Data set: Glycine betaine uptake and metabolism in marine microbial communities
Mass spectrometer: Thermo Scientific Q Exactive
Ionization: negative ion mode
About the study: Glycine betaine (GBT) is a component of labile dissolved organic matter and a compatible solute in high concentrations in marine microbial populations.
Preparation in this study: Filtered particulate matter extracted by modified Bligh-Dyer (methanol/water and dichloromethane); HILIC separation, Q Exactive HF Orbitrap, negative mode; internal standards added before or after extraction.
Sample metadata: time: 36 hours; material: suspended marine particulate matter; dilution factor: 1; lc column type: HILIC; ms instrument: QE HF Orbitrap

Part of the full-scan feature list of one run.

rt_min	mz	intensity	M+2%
10.54	61.001	1.4e6	-
10.56	253.093	2.1e6	-
10.57	60.870	6.9e5	-
10.67	60.983	1.2e6	-
10.68	106.040	5.0e6	-
10.68	107.035	1.5e6	-
10.68	83.024	1.1e6	-
10.68	109.040	9.5e5	-
10.68	91.029	7.2e5	-
10.70	60.008	1.8e6	-
10.70	132.056	8.6e5	-
10.75	116.927	7.9e5	-
10.76	94.979	8.7e6	-
10.76	76.969	1.2e6	-
10.78	172.957	2.2e6	-
10.78	154.946	9.6e5	-
10.81	61.001	1.3e6	-
10.87	61.001	1.2e6	-
10.89	61.987	2.6e6	-
10.92	124.006	1.2e7	5
10.93	145.051	7.0e5	-
10.97	128.031	1.8e6	-
11.03	61.114	8.3e5	-
11.03	116.927	7.4e5	-
11.05	60.983	1.3e6	-
11.05	60.870	7.3e5	-
11.14	106.040	3.8e6	-
11.14	60.983	1.2e6	-
11.17	74.993	1.2e6	-
11.19	165.019	4.0e6	-
11.21	121.028	1.5e6	-
11.39	106.040	6.6e6	-
11.39	107.035	2.4e6	-
11.39	132.056	1.5e6	-
11.39	60.983	1.4e6	-
11.39	109.040	1.3e6	-
11.39	145.051	9.8e5	-
11.39	80.964	9.1e5	-
11.40	90.970	9.3e5	-
11.42	155.058	7.8e5	-
11.44	60.008	1.6e6	-
11.47	61.987	1.9e6	-
11.48	90.970	1.0e6	-
11.50	60.996	6.7e6	-
11.51	60.983	1.4e6	-
11.53	132.056	1.1e6	-
11.54	91.029	7.3e5	-
11.60	83.024	1.3e6	-
11.63	60.870	7.8e5	-
11.65	61.000	1.5e6	-
11.67	171.006	1.1e6	-
11.68	318.096	7.5e5	-
11.70	145.061	1.1e6	-
11.74	106.040	6.8e6	-
11.74	107.035	2.5e6	-
11.74	109.040	1.4e6	-
11.74	145.051	1.1e6	-
11.74	121.051	6.6e5	-
11.74	131.035	6.6e5	-
11.74	171.067	6.3e5	-
11.79	331.115	8.5e5	-
11.81	60.983	1.4e6	-
11.85	61.000	1.4e6	-
11.87	60.983	1.3e6	-
11.88	353.149	3.8e6	-
11.88	211.037	8.0e5	-
11.91	123.901	7.4e5	-
11.91	255.233	6.9e5	-
11.93	60.983	1.3e6	-
11.96	90.970	9.1e5	-
11.99	60.870	6.9e5	-
12.01	60.983	1.3e6	-
12.02	351.041	1.4e6	-
12.02	90.970	1.0e6	-
12.02	109.040	8.2e5	-
12.04	61.000	1.5e6	-
12.05	94.979	9.8e5	-
12.13	60.870	8.5e5	-
12.15	317.055	1.8e7	4
12.18	60.983	1.5e6	-
12.18	128.034	6.5e5	-
12.21	146.045	4.9e6	-
12.22	61.004	7.4e5	-
12.29	60.983	1.3e6	-
12.32	60.870	7.1e5	-
12.33	90.970	1.1e6	-
12.33	214.048	7.2e5	-
12.37	132.056	1.1e6	-
12.37	109.040	9.5e5	-
12.40	60.983	1.5e6	-
12.41	61.987	2.0e6	-
12.43	83.024	1.8e6	-
12.43	132.056	1.3e6	-
12.43	91.029	1.0e6	-
12.45	106.040	7.7e6	-
12.45	131.035	9.2e5	-
12.49	107.035	3.7e6	-
12.49	145.051	1.9e6	-
12.49	92.024	9.5e5	-
12.49	65.013	9.4e5	-
12.49	148.051	9.0e5	-
12.49	136.051	8.1e5	-
12.49	157.051	7.5e5	-
12.49	66.009	7.3e5	-
12.49	163.062	7.3e5	-
12.49	122.035	7.2e5	-
12.49	68.013	7.0e5	-
12.49	171.067	6.5e5	-
12.49	134.035	6.4e5	-
12.51	117.018	1.2e6	-
12.53	121.043	4.3e6	-
12.53	61.000	1.4e6	-
12.54	171.015	6.8e5	-
12.61	61.001	1.4e6	-
12.64	60.988	7.3e6	-
12.65	60.983	1.5e6	-
12.72	74.993	1.4e6	-
12.72	60.870	8.4e5	-
12.75	106.040	4.1e6	-
12.75	132.056	1.0e6	-
12.75	91.029	6.4e5	-
12.77	353.149	3.3e6	-
12.77	60.870	7.9e5	-
12.83	92.024	6.4e5	-
12.85	61.001	1.4e6	-
12.91	106.040	3.7e6	-
12.91	83.024	1.0e6	-
12.91	109.040	1.0e6	-
12.91	132.056	7.3e5	-
12.92	107.035	1.3e6	-
12.94	165.019	3.2e6	-
12.94	121.028	7.4e5	-
12.97	60.983	1.5e6	-
13.00	132.056	7.9e5	-
13.00	145.051	6.5e5	-
13.03	74.993	1.5e6	-
13.08	60.983	1.2e6	-
13.10	133.013	1.4e6	-
13.10	60.870	7.9e5	-
13.21	106.040	2.7e6	-
13.21	107.035	8.1e5	-
13.21	60.870	7.9e5	-
13.22	61.000	1.5e6	-
13.32	61.001	9.3e5	-
13.38	145.051	7.2e5	-
13.40	60.983	1.5e6	-
13.46	132.056	1.3e6	-
13.46	60.870	8.2e5	-
13.47	106.040	7.1e6	-
13.47	107.035	2.6e6	-
13.47	109.040	2.0e6	-
13.47	83.024	1.9e6	-
13.47	65.013	1.5e6	-
13.47	145.051	1.3e6	-
13.47	91.029	1.1e6	-
13.47	92.024	7.5e5	-
13.47	148.051	7.4e5	-
13.47	131.035	7.0e5	-
13.47	163.062	6.8e5	-
13.47	136.051	6.7e5	-
13.52	60.983	1.3e6	-
13.58	61.001	1.3e6	-
13.60	106.040	4.4e6	-
13.71	61.000	1.5e6	-
13.71	61.114	9.8e5	-
13.71	60.870	9.1e5	-
13.74	60.983	1.4e6	-
13.76	60.870	7.7e5	-
13.80	60.983	1.5e6	-
13.80	145.051	1.0e6	-
13.83	65.013	6.6e5	-
13.88	60.870	7.7e5	-
13.96	60.983	1.4e6	-
13.98	140.976	8.0e6	-
13.98	95.983	4.5e6	-
13.99	106.040	6.9e6	-
13.99	107.035	3.0e6	-
13.99	109.040	2.2e6	-
13.99	132.056	1.7e6	-
13.99	83.024	1.2e6	-
13.99	91.029	1.1e6	-
13.99	148.051	7.2e5	-
13.99	136.051	7.0e5	-
13.99	92.024	6.9e5	-
14.05	60.983	1.6e6	-
14.08	96.941	1.4e6	-
14.08	316.861	8.6e5	-
14.08	97.205	8.4e5	-
14.08	96.714	8.1e5	-
14.10	314.877	6.3e5	-
14.12	216.909	3.8e6	-
14.12	292.895	8.9e5	-
14.13	96.959	8.6e8	5
14.13	194.927	1.5e8	9
14.13	97.958	6.9e6	-
14.13	79.956	4.4e6	-
14.13	314.865	3.8e6	-
14.13	195.926	2.5e6	-
14.15	176.916	1.5e6	-
14.15	330.842	1.1e6	-
